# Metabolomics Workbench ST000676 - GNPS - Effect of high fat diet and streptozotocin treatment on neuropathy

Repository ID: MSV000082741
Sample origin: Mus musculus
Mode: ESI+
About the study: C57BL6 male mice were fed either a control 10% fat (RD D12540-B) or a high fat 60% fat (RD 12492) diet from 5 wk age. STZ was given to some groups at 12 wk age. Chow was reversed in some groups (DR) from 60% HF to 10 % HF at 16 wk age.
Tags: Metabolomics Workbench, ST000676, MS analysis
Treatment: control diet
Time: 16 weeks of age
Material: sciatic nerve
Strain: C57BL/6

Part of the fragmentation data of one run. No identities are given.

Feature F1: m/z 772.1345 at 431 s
(754.618 1000) (592.564 375) (574.554 306) (264.268 115) (184.072 71) (610.574 55) (562.556 47) (630.549 44) (576.568 34) (252.269 18) (328.320 14) (282.277 11) (185.077 11)

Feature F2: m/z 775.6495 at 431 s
(578.521 1000) (184.072 957) (596.532 357) (313.273 351) (339.289 339) (185.075 312) (340.293 306) (314.277 270) (577.519 236) (757.626 132) (595.528 109) (773.127 104) (758.580 55) (124.999 39) (341.305 22) (311.258 20) (342.308 20) (511.354 19)

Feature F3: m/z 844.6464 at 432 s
(659.596 1000) (786.599 106) (184.072 20)

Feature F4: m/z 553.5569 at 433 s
(535.527 1000) (265.271 330) (264.268 318) (517.515 83) (282.278 51) (283.283 44) (252.268 33) (253.274 25) (534.534 15) (271.281 12) (505.522 11)

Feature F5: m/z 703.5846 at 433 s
(340.293 1000) (339.289 953) (562.526 844) (364.261 665) (365.265 586) (313.273 526) (314.277 493) (391.280 332) (390.277 315) (685.535 140) (463.302 118) (561.523 98) (462.298 82) (266.283 65) (280.271 61) (279.267 54) (311.258 54) (701.304 50) (437.284 49) (312.261 49) (267.287 45) (436.282 41) (265.253 30) (439.299 30) (393.296 27) (392.291 26) (135.116 25) (544.515 23)

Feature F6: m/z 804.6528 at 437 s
(746.605 1000) (184.074 111) (417.337 28) (663.569 21) (703.545 18) (415.323 14) (388.265 12)

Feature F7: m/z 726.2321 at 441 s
(339.286 1000) (390.276 371) (587.543 253) (339.307 167) (388.259 137) (339.321 115) (337.285 115) (587.533 101) (585.547 101) (335.260 76) (388.245 69) (337.265 38)

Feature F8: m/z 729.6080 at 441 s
(588.542 1000) (339.289 970) (391.280 931) (340.293 925) (390.276 923) (463.302 192) (711.552 182) (462.298 158) (587.540 128) (292.300 69) (293.303 65) (727.236 63) (306.287 63) (305.284 62) (465.316 55) (265.253 52) (464.314 45) (570.530 44) (266.256 41) (308.295 34) (135.117 31) (309.298 29) (121.101 27) (247.242 27) (447.306 21) (248.245 20) (287.274 19) (288.276 19)

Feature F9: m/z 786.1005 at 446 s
(184.074 1000) (767.641 126) (768.637 52) (605.600 30) (125.001 29) (606.581 17) (185.077 17) (264.271 16) (623.611 15) (588.578 15) (265.270 14)

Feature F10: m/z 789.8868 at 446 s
(184.074 1000) (185.076 359) (787.102 202) (125.001 98) (184.963 55) (525.373 51) (86.098 41) (524.368 35) (184.857 30) (606.552 28)

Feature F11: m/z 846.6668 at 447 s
(788.613 1000) (846.659 299) (184.073 107) (661.604 90)

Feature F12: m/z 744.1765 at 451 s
(603.525 1000) (603.554 473) (602.570 336) (184.073 334) (404.288 159) (353.308 139) (265.252 103) (340.297 78) (339.280 58) (406.308 42)

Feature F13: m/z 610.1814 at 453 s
(610.184 1000) (355.069 418) (575.502 300) (339.290 164) (311.258 141) (281.052 86) (221.084 80) (266.999 79) (400.982 44) (593.516 33) (415.033 31) (313.273 27) (337.275 27) (577.127 19) (147.066 16) (326.967 15) (608.243 12) (371.097 12) (489.070 11) (73.048 8) (331.302 8) (265.249 7) (353.945 7) (264.266 7) (593.157 6) (207.031 5) (285.012 5)

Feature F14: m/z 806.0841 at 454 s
(414.310 1000) (184.073 999) (413.307 679) (664.576 568) (392.291 433) (393.294 353) (415.319 123) (665.573 105) (747.599 85) (417.334 85) (747.621 68) (788.639 68) (416.326 63) (665.600 63) (536.317 62) (787.613 56) (789.594 51) (790.657 48) (663.587 43) (294.315 43) (787.572 40) (803.109 39) (467.334 38) (295.326 38) (537.311 34) (537.349 34) (308.304 31) (390.263 27)

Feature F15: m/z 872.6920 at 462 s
(687.627 1000) (814.641 599) (184.073 83)

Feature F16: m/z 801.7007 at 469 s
(783.653 1000) (621.599 337) (603.589 263) (184.073 97) (264.267 74) (620.599 52) (602.588 52) (265.271 43) (639.611 41) (591.593 39) (605.605 25) (252.269 15) (782.647 15)

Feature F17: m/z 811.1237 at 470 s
(792.669 1000) (630.616 477) (264.269 328) (793.672 252) (612.607 155) (648.628 95) (631.622 91) (282.279 36) (613.611 25) (600.600 24) (265.270 24) (252.267 22) (614.620 18) (649.628 14)

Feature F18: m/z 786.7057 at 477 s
(768.663 1000) (606.611 366) (264.268 109) (265.272 109) (605.606 105) (624.627 103) (588.601 91) (604.603 46) (184.073 38) (266.277 33) (587.599 33) (767.660 30) (766.661 18) (623.617 17) (586.591 17) (590.618 12) (282.279 11) (283.284 10)

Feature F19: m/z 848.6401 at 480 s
(848.651 1000) (790.631 756) (663.614 119) (184.072 93) (707.593 81) (662.607 23) (669.659 16) (831.689 13) (845.932 11) (789.711 11) (789.658 11) (661.616 9)

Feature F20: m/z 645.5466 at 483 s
(645.542 1000) (341.305 271) (287.237 180) (361.272 76) (269.227 66) (627.555 40) (203.177 30) (362.280 26) (189.162 21) (259.239 17) (628.527 16) (627.517 16) (259.209 15) (159.118 13) (171.118 11) (245.228 9) (173.130 8) (362.266 8) (627.540 8) (266.277 8) (133.100 7) (203.145 7) (267.285 6) (387.286 6) (243.212 6) (163.154 6) (311.233 6)

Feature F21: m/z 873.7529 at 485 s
(815.697 1000) (688.628 479) (184.072 121) (687.628 45) (816.639 14) (786.676 13)

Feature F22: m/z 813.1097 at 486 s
(650.643 1000) (632.633 786) (651.649 133) (184.073 70) (633.637 69) (284.295 67) (794.682 59) (614.621 43) (266.284 28) (302.306 23) (366.374 14)

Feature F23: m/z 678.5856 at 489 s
(407.314 1000) (573.486 904) (381.299 637) (661.537 134) (379.284 78) (660.636 57) (263.237 56) (601.513 48) (642.618 28) (660.612 19) (237.217 17) (311.257 16) (643.523 14)

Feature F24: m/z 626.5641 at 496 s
(591.533 1000) (626.571 566) (339.289 340) (327.289 301) (325.275 96) (341.305 92) (609.543 85) (353.300 37) (355.324 23) (309.244 17) (311.259 14) (262.255 14) (589.667 13) (313.284 11) (609.495 11) (609.510 11)

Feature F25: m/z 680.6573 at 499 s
(663.449 1000) (680.650 331) (662.644 259) (607.391 245) (551.329 198) (495.259 143) (439.201 44) (644.641 20) (409.331 20) (296.295 15) (384.382 15) (383.135 12) (310.307 10)

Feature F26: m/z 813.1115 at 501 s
(794.683 1000) (632.631 815) (264.268 310) (614.622 303) (795.686 192) (650.643 121) (633.639 83) (282.279 63) (616.638 59) (602.621 51) (252.268 48) (368.388 26) (615.625 25) (265.271 19) (651.646 15) (792.150 15)

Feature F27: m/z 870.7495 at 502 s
(870.743 1000) (794.686 336) (632.632 147) (812.696 104) (614.619 35) (59.063 34) (264.268 32) (184.073 28) (650.645 22) (867.968 11) (185.076 6)

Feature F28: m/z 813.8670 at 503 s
(795.686 1000) (633.634 537) (615.625 228) (632.632 174) (264.267 136) (651.646 122) (265.271 109) (184.073 59) (614.622 52) (617.640 49) (603.625 44) (282.279 36) (252.268 26) (650.644 25) (283.282 23) (794.683 20) (253.271 16) (793.148 16) (369.392 13) (368.388 13) (811.098 13)

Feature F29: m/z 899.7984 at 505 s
(899.794 1000) (794.684 330) (812.693 197) (841.707 192) (632.633 122) (839.697 40) (184.073 31) (614.628 29) (264.264 27) (88.112 20) (650.645 17) (714.651 17) (816.648 11) (823.698 9) (713.656 9) (714.619 7) (842.693 5)

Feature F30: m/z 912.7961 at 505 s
(795.697 1000) (493.376 659) (852.650 589) (813.689 474) (492.373 421) (101.108 419) (794.684 326) (688.634 280) (633.631 261) (494.389 261) (854.678 252) (727.669 216) (825.559 213) (812.703 194) (854.638 182) (494.362 158) (895.693 107) (795.643 100) (494.414 99) (651.640 91) (632.621 90) (810.600 76) (432.339 74) (854.702 69) (615.620 66) (553.382 63) (433.344 56) (854.652 52)

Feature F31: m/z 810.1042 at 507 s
(419.350 1000) (392.292 539) (792.668 461) (669.620 456) (630.619 337) (750.579 184) (421.366 178) (661.613 160) (751.539 144) (418.331 141) (669.656 125) (542.352 118) (184.071 113) (626.580 111) (417.343 110) (264.264 101) (390.287 91) (651.616 88) (423.386 84) (661.592 76) (468.369 64) (307.301 57) (59.064 55) (668.630 51) (612.626 49) (600.605 48) (546.457 46) (390.271 42)

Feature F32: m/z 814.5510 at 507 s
(796.693 1000) (652.659 597) (634.645 554) (184.074 249) (633.634 113) (616.629 105) (264.269 96) (265.272 85) (795.689 58) (632.634 46) (673.616 35) (615.627 35) (266.277 31) (185.077 30) (284.293 19) (614.622 16) (651.650 16) (794.689 14) (812.105 14) (368.390 12) (618.645 10)

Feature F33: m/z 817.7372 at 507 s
(184.074 1000) (185.077 376) (186.079 138) (799.699 104) (815.095 68) (125.000 29)

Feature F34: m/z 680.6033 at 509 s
(409.331 1000) (575.503 965) (381.300 742) (663.451 273) (547.468 226) (407.315 200) (383.315 174) (662.646 85) (607.389 83) (435.348 64) (663.557 56) (551.327 55) (495.268 41) (603.534 37) (265.252 30) (237.221 26) (644.632 22) (437.363 17) (678.413 17) (263.236 15) (264.266 14)

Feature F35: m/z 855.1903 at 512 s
(713.646 1000) (844.674 810) (714.648 331) (184.074 213) (847.660 77) (839.677 77) (838.616 77) (846.690 67) (836.682 66) (842.650 64) (817.714 59) (842.704 43) (839.719 43) (807.603 42) (712.625 39) (795.590 33) (714.609 28) (843.669 26) (841.714 26) (838.720 26) (837.694 26) (836.718 26) (816.679 25) (674.674 23) (634.643 22) (580.415 21) (806.625 17) (711.620 16)

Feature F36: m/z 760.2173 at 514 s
(760.214 1000) (184.073 370) (505.107 111) (431.086 57) (281.049 37) (415.040 33) (429.087 32) (343.009 29) (282.050 28) (221.090 27) (356.078 26) (343.032 24) (341.024 24) (342.024 20) (357.073 18) (283.051 17) (355.067 17) (504.102 15) (417.046 14) (147.069 13) (357.047 13) (430.106 13)

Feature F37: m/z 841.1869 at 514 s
(678.674 1000) (660.658 720) (184.072 530) (837.684 477) (841.178 309) (679.690 277) (781.605 184) (781.646 144) (657.573 140) (642.654 140) (815.685 137) (661.671 135) (679.656 132) (818.695 111) (657.651 98) (815.711 94) (818.672 84) (310.316 78) (699.615 49) (782.550 46) (838.697 43) (655.550 42) (782.610 41) (657.625 38) (837.642 37) (807.578 37) (778.615 36) (781.535 31)

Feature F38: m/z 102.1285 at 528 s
(102.128 1000) (60.047 954) (60.084 261) (58.068 43) (74.099 25) (84.082 19) (61.067 17) (57.072 10)

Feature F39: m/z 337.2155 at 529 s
(59.063 1000) (279.085 44) (279.102 31) (152.103 21) (107.085 13) (59.968 13) (216.946 13)

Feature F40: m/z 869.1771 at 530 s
(866.660 1000) (869.178 940) (844.681 855) (867.664 848) (845.682 742) (184.072 640) (809.596 370) (685.604 221) (683.590 136) (807.588 122) (684.603 102) (663.625 74) (808.600 65) (662.612 61) (710.614 55) (858.705 52) (709.608 52) (727.653 52) (833.621 43) (661.616 41) (833.583 41) (834.577 37) (146.986 34) (850.756 31) (808.563 29) (810.588 26) (834.603 25) (124.999 24)

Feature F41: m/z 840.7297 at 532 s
(822.715 1000) (840.721 626) (660.663 414) (264.268 159) (642.651 120) (678.676 58) (644.673 21) (282.278 16) (630.652 15) (781.572 13) (252.268 11)

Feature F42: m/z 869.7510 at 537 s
(869.739 1000) (184.073 155) (858.702 44) (826.581 28) (810.592 11) (684.619 7) (686.597 7) (851.732 7) (809.616 6) (685.589 5) (684.590 5) (844.674 5)

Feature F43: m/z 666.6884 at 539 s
(666.681 1000) (648.620 144) (59.062 91) (607.555 62) (264.268 25) (607.579 8)

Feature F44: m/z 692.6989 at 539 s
(577.514 1000) (414.271 86) (413.268 74) (59.062 38) (301.140 38) (675.490 27) (575.678 26) (265.246 16) (302.149 16) (339.293 14) (675.415 11) (393.248 11)

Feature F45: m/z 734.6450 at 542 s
(601.521 1000) (437.360 960) (184.072 937) (435.346 924) (629.549 476) (407.319 354) (547.466 197) (717.589 135) (573.486 131) (461.360 129) (717.612 118) (439.379 82) (409.327 79) (463.359 64) (263.232 64) (411.348 61) (489.381 54) (463.385 47) (409.345 46)

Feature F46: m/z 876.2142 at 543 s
(184.073 1000) (185.076 341) (186.077 261) (872.704 110) (873.707 100) (876.213 74) (690.640 66) (872.932 36) (187.082 36)

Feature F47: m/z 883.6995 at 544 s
(872.708 1000) (883.697 255) (835.617 110) (184.073 87) (711.623 62) (873.716 43) (689.645 18)

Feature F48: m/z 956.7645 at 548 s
(898.723 1000) (956.777 506) (873.712 253) (184.073 59) (872.707 28) (896.697 18)

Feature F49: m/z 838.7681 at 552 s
(549.489 1000) (547.471 491) (577.518 419) (779.606 276) (821.718 247) (565.479 207) (551.502 198) (803.715 181) (521.452 142) (655.611 117) (564.465 85) (567.492 79) (761.500 71) (820.699 70) (655.561 58) (653.548 57) (782.565 49) (778.592 42) (550.485 38) (566.490 34) (575.499 34) (184.075 33) (773.556 29) (658.649 28) (791.554 27) (779.540 27) (593.508 26) (773.529 24)

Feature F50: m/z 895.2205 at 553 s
(835.619 1000) (711.624 719) (836.619 361) (689.639 263) (712.628 162) (146.981 86) (690.647 52) (891.835 36)

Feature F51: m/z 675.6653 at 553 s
(640.627 1000) (360.352 215) (675.665 110) (658.635 34)
